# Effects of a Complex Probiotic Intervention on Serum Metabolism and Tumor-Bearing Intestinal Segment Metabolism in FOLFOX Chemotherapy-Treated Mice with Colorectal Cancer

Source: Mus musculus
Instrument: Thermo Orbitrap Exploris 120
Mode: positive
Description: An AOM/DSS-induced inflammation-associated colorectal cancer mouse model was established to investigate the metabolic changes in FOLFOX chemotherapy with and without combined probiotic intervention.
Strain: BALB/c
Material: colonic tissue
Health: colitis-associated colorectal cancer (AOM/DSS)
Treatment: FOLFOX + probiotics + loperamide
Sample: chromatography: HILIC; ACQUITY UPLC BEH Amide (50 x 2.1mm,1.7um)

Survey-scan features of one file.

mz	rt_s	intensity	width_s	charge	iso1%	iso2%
149.057	225	1.1e6	3	-	-	-
475.083	225	1.1e6	3	-	-	-
254.019	225	1.0e6	3	-	-	-
198.052	225	9.8e5	3	-	-	-
435.076	225	7.3e5	3	-	-	-
635.325	225	6.8e5	3	-	-	-
365.105	225	6.5e5	4	-	-	-
243.655	225	6.4e5	4	2	23	-
388.255	225	5.8e5	4	-	-	-
317.083	225	5.4e5	3	-	-	-
232.165	225	5.2e5	3	-	-	-
417.246	225	4.5e5	3	-	-	-
323.097	225	4.3e5	3	-	-	-
135.060	225	4.2e5	3	-	-	-
155.042	225	3.9e5	3	-	-	-
131.034	225	3.3e5	2	-	-	-
374.239	225	3.3e5	4	-	-	-
334.663	225	3.1e5	3	-	-	-
357.248	225	3.1e5	4	-	-	-
333.060	225	3.1e5	3	-	-	-
345.078	225	2.8e5	4	-	-	-
310.151	225	2.8e5	3	-	-	-
129.066	225	2.7e5	16	-	-	-
604.112	225	2.7e5	3	-	-	-
85.028	225	2.6e5	3	-	-	-
241.129	225	2.2e5	5	-	-	-
361.059	226	2.3e6	4	1	12	-
367.073	226	2.0e6	4	-	-	-
401.214	226	1.3e6	4	-	-	-
389.055	226	1.1e6	4	-	-	-
360.224	226	9.1e5	7	-	-	-
207.998	226	9.0e5	4	-	-	-
549.281	226	8.5e5	4	1	25	-
375.260	226	6.7e5	3	-	-	-
317.218	226	6.1e5	6	-	-	-
284.135	226	6.0e5	7	-	-	-
270.119	226	5.5e5	7	-	-	-
302.207	226	5.4e5	3	-	-	-
400.255	226	5.3e5	4	-	-	-
185.032	226	4.7e5	4	-	-	-
173.103	226	4.7e5	6	-	-	-
373.087	226	4.2e5	4	-	-	-
558.091	226	4.2e5	4	-	-	-
552.077	226	3.9e5	3	-	-	-
402.246	226	3.8e5	6	-	-	-
318.177	226	3.5e5	3	-	-	-
381.079	226	3.4e5	3	-	-	-
371.240	226	3.4e5	7	-	-	-
339.076	226	3.2e5	3	-	-	-
339.064	226	2.9e5	3	-	-	-
432.258	226	2.7e5	5	-	-	-
580.073	226	2.2e5	3	-	-	-
578.305	226	2.4e6	4	1	28	-
383.041	226	1.3e6	4	-	-	-
345.213	226	1.1e6	9	-	-	-
377.034	226	4.7e5	4	-	-	-
399.015	226	3.8e5	4	-	-	-
214.012	226	3.5e5	4	-	-	-
312.117	226	2.6e5	3	-	-	-
574.061	226	2.5e5	4	-	-	-
395.069	226	2.5e5	4	-	-	-
344.156	226	2.3e5	3	-	-	-
175.071	227	2.0e6	3	-	-	-
214.006	227	8.5e5	4	-	-	-
444.282	227	8.3e5	4	-	-	-
181.085	227	6.6e5	3	-	-	-
446.272	227	6.0e5	4	-	-	-
446.236	227	5.7e5	4	-	-	-
407.732	227	4.1e5	5	2	35	-
539.282	227	3.3e5	3	-	-	-
229.980	227	2.9e5	5	-	-	-
357.189	227	2.8e5	3	-	-	-
345.225	227	2.4e5	5	-	-	-
158.092	227	2.3e5	16	-	-	-
246.181	228	1.5e6	4	1	12	-
284.160	228	1.4e6	7	1	17	-
221.642	228	1.4e6	5	2	20	-
347.044	228	9.3e5	3	-	-	-
203.139	228	7.9e5	3	-	-	-
369.025	228	6.3e5	3	-	-	-
303.177	228	4.6e5	3	-	-	-
480.257	228	4.4e5	7	-	-	-
201.087	228	4.2e5	2	-	-	-
375.040	228	3.0e5	3	-	-	-
363.018	228	2.8e5	3	-	-	-
303.141	228	2.5e5	3	-	-	-
375.223	228	2.4e5	5	-	-	-
168.077	228	2.4e5	17	-	-	-
150.112	228	2.3e6	18	1	7	-
110.071	228	1.2e6	16	-	-	-
346.172	228	9.1e5	4	-	-	-
353.058	228	4.2e5	3	-	-	-
288.130	228	3.4e5	3	-	-	-
369.213	228	3.4e5	9	-	-	-
328.161	228	3.2e5	4	-	-	-
247.093	228	3.0e5	4	-	-	-
466.266	228	3.0e5	4	-	-	-
304.125	228	2.8e5	3	-	-	-
385.000	228	2.7e5	3	-	-	-
249.108	228	2.6e5	4	-	-	-
163.050	228	2.2e5	23	-	-	-
174.087	229	2.9e6	19	1	8	-
128.070	229	1.4e6	40	-	-	-
357.008	229	1.3e6	3	-	-	-
376.993	229	1.0e6	3	-	-	-
333.028	229	9.9e5	4	-	-	-
176.066	229	7.3e5	3	-	-	-
193.982	229	7.1e5	6	-	-	-
122.081	229	7.1e5	15	-	-	-
602.308	229	6.6e5	5	1	29	-
88.039	229	6.3e5	5	-	-	-
84.081	229	3.3e5	17	-	-	-
349.002	229	3.2e5	5	-	-	-
116.034	229	2.9e5	5	-	-	-
370.984	229	2.7e5	5	-	-	-
245.124	229	2.6e5	3	-	-	-
161.103	229	2.5e5	8	-	-	-
418.241	229	2.4e5	5	-	-	-
257.124	229	2.2e5	13	-	-	-
314.171	230	1.3e6	9	1	16	-
178.993	230	2.7e5	7	-	-	-
199.990	230	8.9e5	8	-	-	-
357.213	230	7.8e5	3	-	-	-
387.140	230	6.2e5	4	1	21	-
473.247	230	4.6e5	3	-	-	-
416.226	230	2.7e5	3	-	-	-
162.076	231	9.7e5	3	-	-	-
324.097	231	4.5e5	3	-	-	-
579.286	231	3.7e5	3	-	-	-
215.964	231	3.5e5	8	-	-	-
414.271	231	2.7e5	5	-	-	-
178.058	231	2.5e5	16	-	-	-
297.968	231	2.2e5	8	-	-	-
276.166	232	1.8e6	5	1	9	-
331.209	232	1.7e6	4	1	15	-
430.205	232	1.5e6	3	1	19	-
258.145	232	1.4e6	3	-	-	-
220.118	232	1.1e6	3	-	-	-
264.060	232	6.6e5	3	-	-	-
303.130	232	5.7e5	3	-	-	-
487.263	232	5.7e5	3	-	-	-
107.967	232	4.9e5	12	-	-	-
156.102	232	3.5e5	4	-	-	-
250.645	232	3.1e5	3	-	-	-
389.215	232	2.5e5	3	-	-	-
390.234	232	2.3e5	6	-	-	-
615.320	232	2.2e5	3	-	-	-
72.081	233	1.6e6	16	-	-	-
219.097	233	9.7e5	4	-	-	-
266.123	233	6.5e5	5	-	-	-
140.002	233	5.8e5	15	-	-	-
330.073	233	5.3e5	10	-	-	-
402.208	233	4.9e5	3	-	-	-
235.129	233	4.8e5	6	-	-	-
458.236	233	4.1e5	3	-	-	-
589.356	233	4.0e5	3	-	-	-
347.192	233	3.8e5	3	-	-	-
288.105	233	3.3e5	3	-	-	-
312.695	233	2.7e5	9	-	-	-
310.087	233	2.2e5	6	-	-	-
348.070	233	1.7e6	6	1	11	-
306.155	233	1.3e6	3	-	-	-
270.145	233	1.1e6	14	1	14	-
89.107	233	1.1e6	17	-	-	-
91.050	233	8.1e5	16	-	-	-
129.102	233	4.9e5	11	-	-	-
413.203	233	4.5e5	3	1	29	-
128.953	233	3.8e5	12	-	-	-
370.052	233	2.7e5	5	-	-	-
417.246	233	2.6e5	6	-	-	-
130.159	233	2.2e5	68	-	-	-
392.034	233	2.1e5	4	-	-	-
436.243	234	1.6e6	5	2	48	-
272.172	234	8.0e5	6	-	-	-
446.236	234	4.4e5	4	-	-	-
375.187	235	4.7e5	3	-	-	-
449.262	235	4.3e5	4	2	50	-
256.094	235	2.9e5	5	-	-	-
276.119	235	1.2e6	4	-	-	-
165.051	235	1.1e6	15	-	-	-
203.150	235	6.1e5	18	-	-	-
389.178	235	5.3e5	3	-	-	-
272.975	235	5.2e5	4	-	-	-
347.204	235	4.9e5	7	-	-	-
235.092	235	4.7e5	4	-	-	-
298.101	235	3.8e5	3	-	-	-
598.306	235	2.9e5	5	2	59	-
556.322	235	2.9e5	4	2	52	-
346.207	235	2.2e5	6	-	-	-
316.150	235	2.2e5	4	-	-	-
243.109	236	1.2e6	4	-	-	-
545.286	236	7.2e5	4	1	26	-
342.166	236	5.9e5	3	-	-	-
334.172	236	5.9e5	4	-	-	-
474.267	236	4.5e5	3	-	-	-
272.124	236	4.5e5	3	-	-	-
343.234	236	4.0e5	5	-	-	-
302.985	236	3.6e5	7	-	-	-
284.085	236	3.5e5	6	-	-	-
530.304	236	3.3e5	4	-	-	-
